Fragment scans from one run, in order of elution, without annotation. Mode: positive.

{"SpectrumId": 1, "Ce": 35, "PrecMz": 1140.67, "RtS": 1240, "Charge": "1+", "peak_list": [[1010.62, 4], [1053.63, 3], [1081.66, 100], [1082.68, 53], [1083.70, 22], [1084.75, 6], [1111.68, 3], [1121.66, 32], [1122.67, 24], [1123.67, 7]]}

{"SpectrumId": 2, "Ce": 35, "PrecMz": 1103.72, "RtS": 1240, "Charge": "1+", "peak_list": [[339.25, 8], [485.36, 16], [486.40, 15], [536.00, 7], [607.39, 17], [632.47, 9], [647.28, 22], [648.30, 11], [665.30, 100], [666.29, 43], [667.47, 12], [892.49, 16], [893.44, 9], [1043.42, 36], [1044.52, 23], [1045.50, 10], [1083.66, 24], [1084.68, 17]]}

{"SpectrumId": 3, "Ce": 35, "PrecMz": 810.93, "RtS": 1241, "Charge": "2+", "peak_list": [[666.10, 19], [667.02, 4], [679.84, 42], [680.44, 30], [681.14, 12], [722.64, 21], [727.72, 6], [736.65, 100], [737.60, 22], [788.23, 18], [793.67, 8], [994.52, 5], [1065.53, 8], [1066.63, 5], [1164.60, 22], [1165.62, 13], [1221.64, 10], [1222.74, 6]]}

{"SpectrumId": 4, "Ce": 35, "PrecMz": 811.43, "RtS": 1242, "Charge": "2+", "peak_list": [[666.10, 21], [667.03, 4], [679.83, 33], [680.63, 36], [681.66, 4], [722.75, 13], [736.63, 100], [737.65, 14], [788.17, 18], [789.05, 5], [792.87, 4], [793.69, 9], [1065.53, 9], [1066.60, 6], [1164.56, 20], [1165.69, 10], [1221.60, 7], [1222.69, 8]]}

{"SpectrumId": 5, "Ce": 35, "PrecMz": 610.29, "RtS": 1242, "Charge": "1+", "peak_list": [[195.13, 17], [236.19, 8], [365.32, 14], [366.36, 4], [368.27, 11], [395.34, 3], [397.27, 100], [398.32, 23], [399.31, 3], [434.21, 3], [436.27, 14], [437.23, 3], [448.23, 91], [449.26, 24], [450.32, 5], [577.31, 26], [578.31, 8], [592.36, 3]]}

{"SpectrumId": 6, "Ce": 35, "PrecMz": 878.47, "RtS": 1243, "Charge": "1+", "peak_list": [[406.34, 3], [408.41, 2], [424.35, 18], [425.40, 6], [586.59, 5], [732.44, 100], [733.47, 38], [734.52, 6]]}

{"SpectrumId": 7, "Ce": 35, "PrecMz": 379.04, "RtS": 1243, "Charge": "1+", "peak_list": [[310.02, 100], [311.15, 14], [312.01, 29]]}

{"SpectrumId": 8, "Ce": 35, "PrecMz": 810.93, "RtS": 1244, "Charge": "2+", "peak_list": [[666.15, 16], [680.15, 60], [681.20, 11], [722.38, 9], [723.10, 12], [727.83, 5], [736.65, 100], [737.58, 17], [788.16, 19], [792.83, 5], [793.75, 9], [1065.59, 6], [1066.59, 4], [1164.55, 16], [1165.66, 11], [1166.69, 5], [1221.60, 8], [1222.55, 6]]}

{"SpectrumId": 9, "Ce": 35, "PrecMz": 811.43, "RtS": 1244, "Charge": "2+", "peak_list": [[665.92, 12], [666.57, 14], [680.12, 100], [681.10, 21], [722.62, 33], [728.35, 6], [736.37, 94], [737.01, 77], [737.68, 27], [788.12, 23], [789.14, 7], [793.15, 12], [794.09, 9], [1065.54, 7], [1164.62, 31], [1165.64, 16], [1221.62, 16], [1222.61, 9]]}

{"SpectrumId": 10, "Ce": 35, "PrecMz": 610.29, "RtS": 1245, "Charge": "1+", "peak_list": [[174.28, 3], [195.09, 16], [236.15, 7], [365.25, 15], [366.25, 5], [368.27, 9], [397.25, 100], [398.32, 27], [399.37, 3], [434.20, 3], [436.23, 14], [437.35, 3], [448.29, 98], [449.28, 24], [450.30, 4], [577.32, 25], [578.30, 9], [591.53, 3]]}

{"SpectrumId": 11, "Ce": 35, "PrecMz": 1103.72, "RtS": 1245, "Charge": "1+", "peak_list": [[485.45, 11], [486.28, 9], [514.35, 5], [607.43, 8], [647.32, 19], [648.25, 5], [665.28, 100], [666.30, 40], [667.37, 7], [859.63, 5], [874.58, 4], [892.41, 10], [893.38, 6], [1043.50, 31], [1044.54, 16], [1045.50, 6], [1083.62, 22], [1084.72, 12]]}

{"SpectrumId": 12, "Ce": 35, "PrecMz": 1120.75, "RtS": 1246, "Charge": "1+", "peak_list": [[340.25, 5], [647.43, 7], [648.29, 12], [665.51, 29], [666.48, 44], [835.65, 5], [892.60, 13], [893.58, 13], [894.49, 13], [910.60, 5], [938.94, 4], [988.83, 4], [1044.53, 49], [1045.65, 12], [1084.67, 13], [1094.91, 4], [1101.35, 23], [1102.51, 100]]}

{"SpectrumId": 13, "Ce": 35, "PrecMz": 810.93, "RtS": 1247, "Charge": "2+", "peak_list": [[666.25, 16], [667.15, 5], [680.15, 61], [681.12, 16], [722.39, 8], [723.15, 12], [728.03, 5], [736.65, 100], [737.59, 23], [787.98, 15], [793.27, 7], [994.63, 4], [1065.51, 9], [1066.53, 7], [1164.69, 21], [1165.73, 10], [1221.70, 9], [1222.66, 6]]}

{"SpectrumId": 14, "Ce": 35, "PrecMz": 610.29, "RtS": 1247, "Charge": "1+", "peak_list": [[195.17, 17], [224.18, 4], [236.17, 7], [365.23, 12], [366.30, 5], [368.23, 8], [369.37, 4], [397.27, 96], [398.38, 23], [399.37, 3], [434.24, 4], [436.22, 14], [448.28, 100], [449.32, 20], [450.38, 3], [577.33, 20], [578.41, 8], [592.45, 4]]}

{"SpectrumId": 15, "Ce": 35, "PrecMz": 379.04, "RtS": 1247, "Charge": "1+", "peak_list": [[309.96, 100], [311.02, 14], [312.09, 26]]}

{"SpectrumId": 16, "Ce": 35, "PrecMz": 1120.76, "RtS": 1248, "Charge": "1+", "peak_list": [[340.33, 6], [505.32, 6], [608.35, 8], [648.38, 8], [665.33, 36], [666.34, 40], [667.48, 7], [860.35, 10], [892.42, 15], [893.45, 24], [909.51, 5], [915.21, 6], [1043.98, 22], [1044.65, 25], [1084.72, 32], [1085.42, 5], [1101.28, 7], [1102.48, 100]]}

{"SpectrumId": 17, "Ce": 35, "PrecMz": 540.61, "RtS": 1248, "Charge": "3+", "peak_list": [[404.90, 3], [453.70, 4], [475.44, 3], [481.78, 2], [491.39, 17], [492.03, 5], [497.73, 4], [498.34, 3], [509.32, 5], [510.01, 15], [525.88, 9], [626.39, 6], [680.03, 11], [681.05, 3], [728.08, 3], [736.40, 87], [737.08, 100], [738.02, 4]]}

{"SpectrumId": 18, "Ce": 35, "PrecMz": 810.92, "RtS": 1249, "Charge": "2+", "peak_list": [[665.89, 18], [666.58, 20], [679.83, 57], [680.55, 57], [722.65, 32], [727.71, 7], [736.36, 91], [737.10, 100], [787.88, 15], [788.59, 13], [793.25, 13], [994.49, 8], [1065.58, 17], [1066.60, 9], [1164.58, 30], [1165.58, 22], [1221.66, 15], [1222.62, 10]]}

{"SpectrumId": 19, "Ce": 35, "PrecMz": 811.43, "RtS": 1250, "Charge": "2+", "peak_list": [[666.16, 22], [666.99, 8], [679.84, 55], [680.58, 54], [681.58, 6], [722.65, 26], [727.77, 10], [736.41, 72], [737.09, 100], [738.09, 10], [788.18, 27], [793.65, 15], [1065.56, 13], [1066.64, 7], [1164.60, 26], [1165.69, 20], [1221.60, 13], [1222.60, 7]]}

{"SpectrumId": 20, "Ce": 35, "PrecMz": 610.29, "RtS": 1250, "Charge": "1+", "peak_list": [[174.25, 3], [195.09, 18], [236.26, 8], [348.35, 4], [365.23, 15], [366.30, 6], [368.17, 11], [369.35, 3], [397.27, 100], [398.30, 30], [436.31, 11], [437.31, 4], [448.27, 95], [449.28, 22], [450.28, 4], [577.29, 24], [578.33, 9], [592.35, 5]]}

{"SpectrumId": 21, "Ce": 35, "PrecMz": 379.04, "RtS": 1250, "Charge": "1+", "peak_list": [[309.96, 100], [310.98, 15], [312.08, 27]]}

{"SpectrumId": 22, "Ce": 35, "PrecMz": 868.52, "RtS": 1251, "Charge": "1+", "peak_list": [[720.66, 3], [849.98, 7], [850.62, 100], [851.63, 36], [852.69, 7]]}

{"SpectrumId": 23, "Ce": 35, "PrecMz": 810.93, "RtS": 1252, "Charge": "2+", "peak_list": [[666.16, 22], [680.11, 49], [681.16, 12], [722.62, 12], [723.51, 5], [727.67, 7], [736.68, 100], [737.64, 16], [788.14, 16], [793.68, 6], [994.49, 4], [1065.53, 10], [1066.54, 4], [1164.66, 19], [1165.62, 9], [1166.59, 4], [1221.65, 9], [1222.70, 5]]}

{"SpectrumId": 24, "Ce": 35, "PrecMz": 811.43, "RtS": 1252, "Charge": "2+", "peak_list": [[666.11, 20], [667.08, 5], [680.11, 58], [681.13, 10], [722.66, 12], [723.48, 4], [727.71, 5], [736.64, 100], [737.63, 20], [788.10, 15], [793.33, 6], [794.08, 4], [1065.59, 8], [1066.63, 4], [1164.65, 19], [1165.61, 10], [1221.62, 7], [1222.73, 5]]}

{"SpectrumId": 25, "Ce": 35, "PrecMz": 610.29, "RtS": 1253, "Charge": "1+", "peak_list": [[174.15, 4], [195.06, 14], [224.25, 3], [236.18, 8], [365.26, 14], [366.28, 5], [368.35, 10], [396.60, 8], [397.30, 97], [398.30, 27], [399.36, 4], [413.32, 4], [436.27, 14], [448.26, 100], [449.28, 27], [450.25, 4], [577.37, 27], [578.43, 8]]}

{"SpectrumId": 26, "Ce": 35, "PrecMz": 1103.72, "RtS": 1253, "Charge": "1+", "peak_list": [[339.15, 6], [485.45, 13], [486.26, 8], [607.35, 10], [647.40, 14], [648.32, 13], [665.30, 100], [666.41, 29], [667.36, 9], [834.45, 6], [892.41, 23], [893.44, 6], [1043.46, 33], [1044.53, 15], [1045.64, 5], [1083.64, 27], [1084.71, 11], [1085.60, 6]]}

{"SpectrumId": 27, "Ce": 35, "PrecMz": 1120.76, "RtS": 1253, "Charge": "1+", "peak_list": [[648.53, 14], [665.59, 40], [666.43, 71], [860.47, 7], [892.72, 7], [893.51, 19], [1043.44, 7], [1044.49, 60], [1050.22, 7], [1063.89, 8], [1083.87, 9], [1084.47, 11], [1090.82, 7], [1095.71, 17], [1098.15, 14], [1101.08, 17], [1101.80, 24], [1102.54, 100]]}

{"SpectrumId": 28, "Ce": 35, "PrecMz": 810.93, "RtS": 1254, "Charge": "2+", "peak_list": [[665.86, 9], [666.62, 10], [679.89, 35], [680.56, 35], [681.46, 4], [722.69, 19], [728.57, 5], [736.64, 100], [737.64, 20], [788.13, 19], [793.36, 7], [994.50, 4], [1065.46, 7], [1066.58, 4], [1164.51, 18], [1165.63, 13], [1221.62, 11], [1222.65, 8]]}

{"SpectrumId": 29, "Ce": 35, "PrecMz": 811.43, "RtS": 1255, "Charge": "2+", "peak_list": [[308.29, 3], [666.10, 18], [680.12, 68], [681.15, 14], [722.62, 17], [723.51, 5], [736.69, 100], [737.57, 22], [788.01, 14], [788.86, 4], [793.20, 5], [793.92, 5], [1065.50, 6], [1066.44, 5], [1164.61, 22], [1165.69, 14], [1166.68, 3], [1221.60, 8]]}

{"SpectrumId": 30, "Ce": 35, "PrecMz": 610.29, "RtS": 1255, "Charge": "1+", "peak_list": [[195.15, 19], [236.13, 8], [365.34, 12], [366.27, 4], [368.23, 11], [396.65, 6], [397.33, 92], [398.41, 25], [399.33, 4], [434.34, 3], [436.14, 13], [448.29, 100], [449.31, 26], [450.26, 3], [577.34, 23], [578.29, 8], [591.62, 4], [592.31, 3]]}

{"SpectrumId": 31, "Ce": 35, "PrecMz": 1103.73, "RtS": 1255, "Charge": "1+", "peak_list": [[339.28, 9], [485.32, 12], [486.23, 10], [607.34, 12], [632.36, 8], [647.36, 21], [648.36, 9], [665.35, 100], [666.34, 39], [667.37, 6], [891.62, 6], [892.47, 13], [893.39, 8], [1043.52, 32], [1044.61, 20], [1045.57, 8], [1083.63, 16], [1084.61, 10]]}

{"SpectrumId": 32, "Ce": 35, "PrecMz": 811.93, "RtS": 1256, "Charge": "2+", "peak_list": [[665.84, 7], [666.51, 9], [680.16, 46], [681.07, 11], [722.69, 16], [736.67, 100], [737.59, 21], [788.10, 15], [789.07, 5], [793.03, 4], [793.70, 5], [994.50, 4], [1065.53, 6], [1164.59, 18], [1165.54, 10], [1166.68, 4], [1221.65, 8], [1222.64, 5]]}

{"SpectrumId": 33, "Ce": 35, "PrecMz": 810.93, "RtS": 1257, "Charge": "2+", "peak_list": [[665.84, 15], [666.50, 17], [679.96, 66], [680.58, 41], [722.70, 30], [727.52, 8], [736.41, 100], [737.09, 98], [738.00, 8], [788.15, 26], [793.13, 15], [794.26, 10], [1065.54, 15], [1066.54, 9], [1164.61, 30], [1165.57, 25], [1221.57, 17], [1222.55, 11]]}

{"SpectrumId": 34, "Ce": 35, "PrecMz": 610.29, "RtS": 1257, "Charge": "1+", "peak_list": [[195.22, 15], [236.29, 7], [365.26, 11], [366.39, 4], [368.20, 10], [395.34, 3], [396.33, 3], [397.30, 100], [398.32, 25], [399.31, 5], [434.31, 3], [436.20, 11], [437.27, 4], [448.29, 93], [449.30, 25], [577.35, 24], [578.40, 8], [592.33, 4]]}

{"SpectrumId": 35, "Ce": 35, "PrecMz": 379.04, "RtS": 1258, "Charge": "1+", "peak_list": [[310.06, 100], [311.11, 15], [312.10, 27]]}

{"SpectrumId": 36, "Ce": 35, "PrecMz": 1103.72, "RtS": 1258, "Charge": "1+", "peak_list": [[485.44, 12], [486.37, 16], [607.33, 13], [647.37, 21], [648.41, 12], [665.37, 100], [666.39, 46], [667.49, 10], [834.44, 6], [891.77, 8], [892.51, 13], [893.56, 11], [1043.42, 56], [1044.48, 29], [1045.49, 10], [1083.68, 26], [1084.66, 18], [1085.74, 6]]}

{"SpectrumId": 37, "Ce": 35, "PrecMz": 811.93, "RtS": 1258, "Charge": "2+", "peak_list": [[666.10, 15], [680.10, 50], [681.13, 14], [722.42, 6], [723.07, 11], [727.74, 6], [736.65, 100], [737.62, 19], [788.16, 16], [792.89, 4], [793.73, 9], [994.55, 6], [1065.56, 7], [1066.56, 4], [1164.64, 18], [1165.65, 9], [1221.69, 8], [1222.72, 6]]}

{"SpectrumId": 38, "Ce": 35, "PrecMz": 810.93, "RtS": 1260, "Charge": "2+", "peak_list": [[665.85, 18], [666.52, 13], [679.89, 35], [680.56, 33], [722.50, 10], [723.36, 6], [728.14, 7], [736.64, 100], [737.65, 19], [788.18, 16], [789.05, 5], [793.16, 9], [1065.63, 11], [1066.65, 5], [1164.60, 22], [1165.66, 14], [1221.61, 7], [1222.66, 7]]}

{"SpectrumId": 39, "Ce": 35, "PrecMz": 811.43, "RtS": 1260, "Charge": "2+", "peak_list": [[666.10, 33], [680.11, 100], [681.15, 21], [722.40, 10], [723.01, 19], [736.33, 96], [737.09, 95], [738.02, 18], [788.13, 27], [789.10, 10], [793.16, 16], [994.49, 8], [1065.57, 17], [1164.60, 30], [1165.57, 17], [1166.68, 10], [1221.56, 16], [1222.60, 9]]}

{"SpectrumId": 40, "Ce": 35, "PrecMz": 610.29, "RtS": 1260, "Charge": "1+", "peak_list": [[195.13, 17], [236.25, 8], [336.24, 3], [365.29, 13], [366.33, 4], [368.27, 10], [380.39, 3], [395.42, 4], [397.28, 98], [398.31, 27], [436.16, 11], [448.31, 100], [449.26, 27], [450.23, 3], [577.34, 23], [578.35, 7], [591.33, 3], [592.32, 4]]}

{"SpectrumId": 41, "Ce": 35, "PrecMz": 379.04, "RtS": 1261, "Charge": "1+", "peak_list": [[309.97, 100], [310.97, 13], [311.94, 29]]}

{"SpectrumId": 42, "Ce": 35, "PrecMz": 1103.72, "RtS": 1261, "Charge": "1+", "peak_list": [[339.25, 6], [485.35, 15], [486.19, 7], [607.36, 15], [608.42, 5], [647.37, 20], [648.35, 10], [665.33, 100], [666.33, 37], [667.41, 7], [745.32, 6], [859.44, 5], [892.37, 11], [1043.45, 33], [1044.52, 23], [1045.58, 7], [1083.58, 25], [1084.74, 11]]}

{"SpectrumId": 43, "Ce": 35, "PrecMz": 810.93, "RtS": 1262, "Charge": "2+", "peak_list": [[666.15, 25], [680.10, 91], [681.11, 24], [722.42, 18], [723.23, 16], [727.76, 8], [736.44, 100], [737.15, 87], [788.13, 24], [788.94, 6], [793.32, 12], [994.48, 9], [1065.57, 15], [1066.63, 8], [1164.61, 32], [1165.58, 18], [1221.61, 16], [1222.64, 10]]}

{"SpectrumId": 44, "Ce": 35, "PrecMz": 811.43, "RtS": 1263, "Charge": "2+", "peak_list": [[308.29, 5], [665.82, 8], [666.64, 8], [680.09, 66], [681.08, 10], [722.69, 13], [727.69, 5], [736.61, 100], [737.65, 26], [787.89, 9], [788.64, 11], [994.50, 4], [1065.52, 9], [1066.54, 5], [1164.58, 18], [1165.57, 10], [1221.62, 8], [1222.57, 5]]}

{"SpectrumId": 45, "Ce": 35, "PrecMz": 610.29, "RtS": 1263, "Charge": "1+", "peak_list": [[174.18, 3], [195.19, 16], [236.28, 8], [365.17, 11], [366.19, 4], [368.34, 9], [396.66, 8], [397.27, 83], [398.25, 24], [399.38, 3], [434.29, 3], [436.29, 9], [448.26, 100], [449.35, 23], [450.38, 4], [560.37, 3], [577.33, 25], [578.35, 10]]}

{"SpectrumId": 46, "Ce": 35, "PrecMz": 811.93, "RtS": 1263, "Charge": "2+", "peak_list": [[666.15, 27], [667.14, 8], [680.10, 97], [681.12, 20], [722.42, 13], [723.11, 12], [736.39, 99], [737.09, 100], [738.14, 12], [788.16, 27], [793.29, 15], [794.23, 7], [1065.53, 12], [1066.56, 7], [1164.61, 29], [1165.62, 18], [1221.61, 14], [1222.69, 10]]}

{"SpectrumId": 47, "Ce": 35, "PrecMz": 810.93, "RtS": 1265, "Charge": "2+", "peak_list": [[666.17, 18], [680.14, 72], [681.08, 13], [722.72, 16], [727.65, 8], [728.50, 4], [736.69, 100], [737.60, 19], [788.27, 20], [793.56, 7], [1065.54, 11], [1066.57, 7], [1136.56, 3], [1164.67, 20], [1165.56, 10], [1166.55, 5], [1221.61, 12], [1222.57, 8]]}

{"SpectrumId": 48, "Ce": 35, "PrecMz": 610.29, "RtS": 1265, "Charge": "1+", "peak_list": [[195.19, 15], [224.33, 3], [236.26, 8], [365.19, 12], [366.30, 6], [368.19, 13], [397.25, 100], [398.28, 23], [399.34, 3], [434.27, 3], [436.23, 13], [437.32, 3], [448.26, 90], [449.34, 25], [450.38, 4], [577.32, 24], [578.41, 5], [592.50, 3]]}

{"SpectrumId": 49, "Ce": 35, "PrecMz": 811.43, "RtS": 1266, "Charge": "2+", "peak_list": [[666.14, 22], [680.10, 51], [681.21, 14], [722.67, 14], [727.74, 4], [736.66, 100], [737.56, 23], [787.86, 7], [788.58, 7], [793.37, 5], [994.50, 4], [1065.50, 9], [1066.66, 5], [1164.55, 17], [1165.54, 12], [1166.65, 4], [1221.54, 7], [1222.63, 5]]}

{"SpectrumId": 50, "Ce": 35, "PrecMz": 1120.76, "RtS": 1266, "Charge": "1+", "peak_list": [[648.25, 11], [665.30, 49], [666.34, 29], [765.66, 5], [779.26, 5], [835.29, 8], [860.54, 5], [879.91, 5], [893.51, 15], [1043.65, 15], [1044.60, 48], [1048.29, 6], [1064.68, 9], [1076.78, 6], [1083.78, 9], [1084.82, 16], [1101.42, 27], [1102.53, 100]]}

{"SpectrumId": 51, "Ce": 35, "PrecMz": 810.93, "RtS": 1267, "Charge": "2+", "peak_list": [[666.17, 22], [679.82, 35], [680.58, 35], [722.43, 10], [723.15, 9], [727.64, 5], [736.62, 100], [737.57, 22], [788.18, 14], [793.30, 7], [994.53, 5], [1065.55, 8], [1066.52, 5], [1164.62, 18], [1165.65, 11], [1166.66, 5], [1221.65, 10], [1222.65, 6]]}

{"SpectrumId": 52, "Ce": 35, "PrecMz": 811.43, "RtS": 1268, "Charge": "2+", "peak_list": [[665.90, 9], [666.57, 9], [680.11, 60], [681.07, 15], [722.64, 14], [727.66, 5], [736.63, 100], [737.62, 24], [787.90, 8], [788.63, 13], [793.09, 5], [793.91, 7], [1065.57, 7], [1164.58, 17], [1165.58, 13], [1166.57, 5], [1221.58, 8], [1222.59, 5]]}

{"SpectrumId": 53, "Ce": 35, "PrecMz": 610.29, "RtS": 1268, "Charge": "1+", "peak_list": [[195.08, 16], [236.18, 8], [365.26, 13], [366.26, 4], [368.10, 10], [369.34, 3], [397.27, 93], [398.29, 22], [399.36, 3], [434.16, 3], [436.09, 13], [437.31, 3], [448.29, 100], [449.30, 23], [450.31, 4], [577.34, 21], [578.40, 8], [592.25, 5]]}

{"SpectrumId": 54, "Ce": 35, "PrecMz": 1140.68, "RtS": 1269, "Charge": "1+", "peak_list": [[1010.70, 6], [1054.80, 2], [1081.62, 100], [1082.66, 58], [1083.56, 24], [1084.61, 7], [1093.92, 3], [1111.50, 3], [1112.70, 2], [1121.72, 29], [1122.66, 23], [1123.73, 10], [1124.70, 2]]}

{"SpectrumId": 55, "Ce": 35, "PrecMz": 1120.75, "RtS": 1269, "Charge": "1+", "peak_list": [[486.22, 6], [571.71, 5], [607.15, 6], [608.48, 5], [647.37, 8], [648.10, 5], [649.32, 10], [665.20, 33], [666.43, 62], [834.60, 7], [893.57, 17], [1044.57, 42], [1045.63, 8], [1081.38, 9], [1084.40, 18], [1101.48, 16], [1102.45, 100], [1103.35, 6]]}

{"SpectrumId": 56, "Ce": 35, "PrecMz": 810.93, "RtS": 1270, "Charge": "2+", "peak_list": [[666.13, 28], [680.06, 100], [681.11, 20], [722.38, 14], [723.12, 16], [727.80, 14], [736.38, 90], [737.09, 100], [738.05, 11], [788.13, 26], [793.69, 15], [1065.62, 16], [1066.59, 8], [1164.59, 30], [1165.62, 18], [1166.63, 9], [1221.65, 14], [1222.72, 11]]}

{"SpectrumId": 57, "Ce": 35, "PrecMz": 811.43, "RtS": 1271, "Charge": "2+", "peak_list": [[665.98, 20], [666.64, 13], [680.15, 91], [681.14, 18], [722.63, 24], [727.66, 8], [736.38, 100], [737.08, 89], [788.15, 23], [788.98, 7], [793.22, 12], [794.07, 10], [994.48, 10], [1065.59, 13], [1164.54, 32], [1165.53, 18], [1221.64, 13], [1222.63, 14]]}

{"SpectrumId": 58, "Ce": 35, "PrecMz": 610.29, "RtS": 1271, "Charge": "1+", "peak_list": [[195.10, 15], [236.16, 9], [336.20, 3], [365.29, 12], [366.29, 3], [367.69, 3], [368.44, 11], [396.33, 6], [397.28, 87], [398.31, 24], [399.35, 4], [436.28, 13], [437.32, 3], [448.30, 100], [449.27, 28], [577.37, 25], [578.34, 7], [579.42, 3]]}

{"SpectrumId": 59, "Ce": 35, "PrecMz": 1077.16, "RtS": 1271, "peak_list": [[668.29, 10], [827.36, 7], [831.12, 8], [837.57, 5], [852.10, 7], [865.64, 5], [881.40, 6], [889.09, 5], [915.93, 6], [939.04, 8], [964.40, 7], [966.90, 7], [967.78, 5], [1002.20, 5], [1038.21, 100], [1039.11, 10], [1049.15, 5], [1055.77, 7]]}

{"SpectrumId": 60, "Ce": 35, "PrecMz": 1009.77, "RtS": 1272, "peak_list": [[648.48, 61], [657.25, 45], [668.26, 100], [817.28, 46], [830.94, 53], [852.21, 74], [883.73, 64], [884.58, 47], [888.15, 51], [916.69, 50], [925.83, 63], [939.34, 46], [959.93, 63], [962.79, 85], [964.64, 96], [966.17, 90], [978.47, 67], [993.51, 50]]}

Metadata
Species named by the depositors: Solanum melongena
Acquired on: LTQ-FT (Thermo Fisher Scientific)
Sample: cultivar: Senryounigou; tissue: flesh of fruit; organism: Solanum melongena
Title: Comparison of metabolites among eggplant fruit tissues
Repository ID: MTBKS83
